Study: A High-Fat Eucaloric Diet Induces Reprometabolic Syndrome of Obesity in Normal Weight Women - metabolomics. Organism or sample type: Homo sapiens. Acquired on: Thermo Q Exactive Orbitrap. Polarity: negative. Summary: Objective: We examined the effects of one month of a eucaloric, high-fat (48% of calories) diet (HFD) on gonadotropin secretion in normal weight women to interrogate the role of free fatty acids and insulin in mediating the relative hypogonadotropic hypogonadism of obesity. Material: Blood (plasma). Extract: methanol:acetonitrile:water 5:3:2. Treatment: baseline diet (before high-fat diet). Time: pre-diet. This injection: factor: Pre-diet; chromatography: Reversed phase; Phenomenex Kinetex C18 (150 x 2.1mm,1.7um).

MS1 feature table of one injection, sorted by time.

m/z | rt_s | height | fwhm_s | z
207.942 | 232 | 1.7e5 | 14 | -
609.323 | 232 | 4.7e4 | 5 | -
351.203 | 232 | 4.0e4 | 3 | -
116.923 | 233 | 3.1e5 | 8 | -
157.086 | 233 | 6.0e4 | 11 | -
116.071 | 233 | 5.5e4 | 4 | -
234.865 | 233 | 3.1e4 | 2 | -
139.061 | 233 | 4.8e4 | 16 | -
108.044 | 233 | 4.4e4 | 18 | -
226.966 | 233 | 3.8e4 | 5 | -
243.909 | 233 | 2.8e5 | 19 | -
163.952 | 233 | 1.9e5 | 17 | -
162.933 | 233 | 1.3e5 | 18 | -
143.107 | 233 | 1.0e5 | 22 | -
275.881 | 233 | 8.2e4 | 16 | -
236.878 | 233 | 4.9e4 | 4 | -
290.964 | 233 | 4.6e4 | 3 | -
254.997 | 233 | 3.2e4 | 2 | -
228.064 | 234 | 8.2e4 | 7 | -
168.042 | 234 | 5.0e4 | 6 | -
84.021 | 234 | 4.0e4 | 27 | -
242.176 | 234 | 2.8e4 | 2 | -
130.086 | 234 | 9.4e4 | 6 | -
208.939 | 234 | 9.2e4 | 16 | -
104.034 | 234 | 6.8e4 | 5 | -
240.945 | 234 | 5.0e4 | 3 | -
276.948 | 234 | 3.6e4 | 5 | -
164.946 | 234 | 3.2e4 | 4 | -
160.938 | 235 | 2.9e5 | 18 | -
206.944 | 235 | 2.0e5 | 17 | -
100.003 | 235 | 1.7e5 | 10 | -
274.879 | 235 | 7.3e4 | 3 | -
252.100 | 235 | 4.1e4 | 3 | -
292.891 | 235 | 3.6e4 | 11 | -
102.931 | 235 | 3.4e4 | 3 | -
113.988 | 235 | 3.2e4 | 4 | -
198.896 | 235 | 1.9e5 | 3 | -
197.901 | 235 | 1.4e5 | 4 | -
73.028 | 235 | 1.4e5 | 21 | -
98.970 | 235 | 7.4e4 | 3 | -
119.923 | 235 | 3.5e4 | 5 | -
96.975 | 235 | 3.1e4 | 5 | -
72.992 | 235 | 1.9e5 | 10 | -
176.949 | 235 | 1.2e5 | 13 | -
276.874 | 235 | 1.2e5 | 3 | -
106.043 | 235 | 4.1e4 | 2 | -
233.924 | 235 | 2.9e4 | 2 | -
116.948 | 236 | 7.5e4 | 16 | -
292.946 | 236 | 5.1e4 | 4 | -
207.088 | 236 | 4.9e4 | 17 | -
217.073 | 236 | 4.8e4 | 16 | -
153.030 | 236 | 4.4e4 | 7 | -
102.932 | 236 | 4.2e4 | 7 | -
214.109 | 236 | 3.8e4 | 5 | -
123.038 | 236 | 3.7e4 | 26 | -
232.084 | 236 | 3.7e4 | 6 | -
165.066 | 236 | 2.7e4 | 5 | -
240.982 | 236 | 6.2e4 | 6 | -
112.998 | 236 | 5.1e4 | 3 | -
135.038 | 236 | 3.7e4 | 26 | -
312.898 | 236 | 3.6e4 | 8 | -
193.926 | 236 | 9.1e4 | 18 | -
300.912 | 236 | 4.4e4 | 3 | -
84.989 | 236 | 4.1e4 | 9 | -
108.038 | 236 | 3.5e4 | 9 | -
132.979 | 236 | 2.9e4 | 7 | -
138.909 | 236 | 2.5e4 | 2 | -
196.072 | 237 | 3.8e4 | 6 | -
77.013 | 237 | 2.9e4 | 7 | -
310.902 | 237 | 6.8e4 | 12 | -
115.014 | 237 | 4.5e4 | 9 | -
242.105 | 237 | 3.2e4 | 3 | -
192.088 | 237 | 3.0e4 | 6 | -
220.084 | 237 | 3.0e4 | 4 | -
390.313 | 238 | 1.2e5 | 2 | -
231.909 | 238 | 2.8e4 | 4 | -
196.885 | 238 | 2.2e5 | 15 | -
149.936 | 238 | 1.4e5 | 16 | -
234.920 | 238 | 1.2e5 | 8 | -
147.920 | 238 | 6.1e4 | 19 | -
134.895 | 238 | 5.8e4 | 6 | -
123.901 | 238 | 5.2e4 | 10 | -
117.066 | 238 | 4.9e4 | 19 | -
138.889 | 238 | 2.8e4 | 8 | -
132.029 | 239 | 7.6e4 | 15 | -
194.923 | 239 | 3.9e4 | 6 | -
112.003 | 239 | 3.8e4 | 4 | -
161.936 | 239 | 3.4e4 | 4 | -
194.056 | 239 | 3.2e4 | 4 | -
203.067 | 239 | 3.1e4 | 2 | -
278.930 | 239 | 4.3e4 | 9 | -
148.949 | 239 | 3.6e4 | 19 | -
197.885 | 239 | 3.1e4 | 11 | -
233.924 | 239 | 3.0e4 | 5 | -
126.018 | 239 | 2.9e4 | 4 | -
171.019 | 239 | 2.6e4 | 7 | -
192.928 | 239 | 9.1e4 | 16 | -
199.919 | 239 | 5.6e4 | 18 | -
102.932 | 239 | 4.3e4 | 13 | -
115.002 | 239 | 2.8e4 | 10 | -
130.963 | 239 | 2.8e4 | 4 | -
146.922 | 240 | 1.4e5 | 17 | -
148.918 | 240 | 6.2e4 | 16 | -
96.044 | 240 | 3.5e4 | 26 | -
123.030 | 240 | 2.9e4 | 4 | -
156.004 | 240 | 2.8e4 | 9 | -
98.954 | 240 | 6.9e4 | 15 | -
188.949 | 240 | 3.1e4 | 5 | -
116.936 | 240 | 2.5e4 | 5 | -
175.958 | 240 | 2.5e4 | 3 | -
154.974 | 240 | 7.3e4 | 11 | -
215.846 | 240 | 4.0e4 | 9 | -
176.894 | 240 | 3.2e4 | 16 | -
113.071 | 240 | 3.2e4 | 12 | -
197.083 | 240 | 3.1e4 | 2 | -
171.946 | 240 | 3.0e4 | 4 | -
116.936 | 240 | 3.0e4 | 4 | -
164.934 | 241 | 5.7e4 | 18 | -
137.891 | 241 | 1.2e5 | 13 | -
234.820 | 241 | 5.0e4 | 9 | -
90.026 | 241 | 4.8e4 | 9 | -
206.961 | 241 | 3.9e4 | 9 | -
203.004 | 241 | 2.7e4 | 5 | -
137.966 | 241 | 2.2e4 | 4 | -
292.837 | 242 | 1.6e5 | 8 | -
218.852 | 242 | 1.5e5 | 13 | -
201.858 | 242 | 5.4e4 | 12 | -
215.859 | 242 | 2.8e4 | 9 | -
116.893 | 242 | 4.5e4 | 11 | -
158.949 | 242 | 2.2e4 | 1 | -
296.829 | 243 | 1.2e5 | 9 | -
318.778 | 243 | 2.8e4 | 4 | -
299.777 | 243 | 4.4e4 | 7 | -
116.924 | 243 | 1.9e5 | 6 | -
218.104 | 243 | 2.8e4 | 4 | -
276.879 | 243 | 2.5e4 | 12 | -
274.884 | 244 | 6.4e4 | 20 | -
199.850 | 244 | 6.2e4 | 10 | -
114.935 | 244 | 5.7e4 | 11 | -
106.043 | 244 | 3.5e4 | 4 | -
276.820 | 244 | 3.3e4 | 5 | -
297.829 | 244 | 3.2e4 | 6 | -
155.946 | 244 | 3.0e4 | 5 | -
149.071 | 244 | 2.5e4 | 8 | -
200.858 | 244 | 2.0e5 | 13 | -
116.961 | 244 | 4.8e4 | 17 | -
201.904 | 244 | 2.7e4 | 21 | -
214.859 | 244 | 2.3e5 | 11 | -
339.796 | 244 | 8.7e4 | 15 | -
129.003 | 244 | 5.6e4 | 10 | -
117.931 | 244 | 4.6e4 | 12 | -
179.093 | 244 | 2.9e4 | 3 | -
136.039 | 244 | 2.6e4 | 4 | -
293.837 | 244 | 2.6e4 | 4 | -
316.779 | 245 | 2.2e5 | 7 | -
340.796 | 245 | 1.9e5 | 18 | 1
174.946 | 245 | 1.7e5 | 27 | -
337.797 | 245 | 1.3e5 | 12 | -
334.798 | 245 | 1.2e5 | 12 | -
78.958 | 245 | 8.8e4 | 16 | -
317.779 | 245 | 8.3e4 | 6 | -
184.903 | 245 | 5.3e4 | 17 | -
196.905 | 245 | 4.3e4 | 18 | -
132.980 | 245 | 3.1e4 | 4 | -
202.903 | 245 | 2.8e4 | 17 | -
259.819 | 245 | 2.8e4 | 5 | -
338.795 | 245 | 1.4e5 | 17 | -
230.909 | 245 | 1.2e5 | 20 | -
285.990 | 245 | 1.1e5 | 9 | -
244.924 | 245 | 1.0e5 | 21 | -
196.894 | 245 | 7.6e4 | 13 | -
336.796 | 245 | 7.4e4 | 16 | -
206.068 | 245 | 2.8e4 | 4 | -
196.910 | 245 | 2.8e4 | 4 | -
109.003 | 245 | 2.6e4 | 5 | -
143.915 | 245 | 2.4e4 | 8 | -
256.927 | 245 | 3.9e4 | 16 | -
262.819 | 245 | 3.3e4 | 21 | -
178.073 | 245 | 3.0e4 | 11 | -
106.043 | 245 | 3.0e4 | 6 | -
201.078 | 246 | 9.2e4 | 6 | -
254.949 | 246 | 8.4e4 | 20 | -
117.019 | 246 | 6.9e4 | 6 | -
168.077 | 246 | 6.0e4 | 18 | -
83.032 | 246 | 4.4e4 | 7 | -
220.084 | 246 | 3.2e4 | 15 | -
195.088 | 246 | 3.1e4 | 2 | -
162.964 | 246 | 2.1e4 | 3 | -
189.007 | 246 | 1.4e5 | 21 | -
188.009 | 246 | 9.9e4 | 20 | -
150.889 | 246 | 4.4e4 | 25 | -
262.881 | 246 | 4.4e4 | 14 | -
165.934 | 246 | 4.1e4 | 7 | -
170.978 | 246 | 3.8e4 | 6 | -
131.983 | 246 | 3.6e4 | 12 | -
160.917 | 246 | 3.5e4 | 7 | -
99.007 | 246 | 3.5e4 | 9 | -
276.897 | 246 | 3.0e4 | 3 | -
210.900 | 246 | 2.9e4 | 23 | -
245.925 | 246 | 2.8e4 | 6 | -
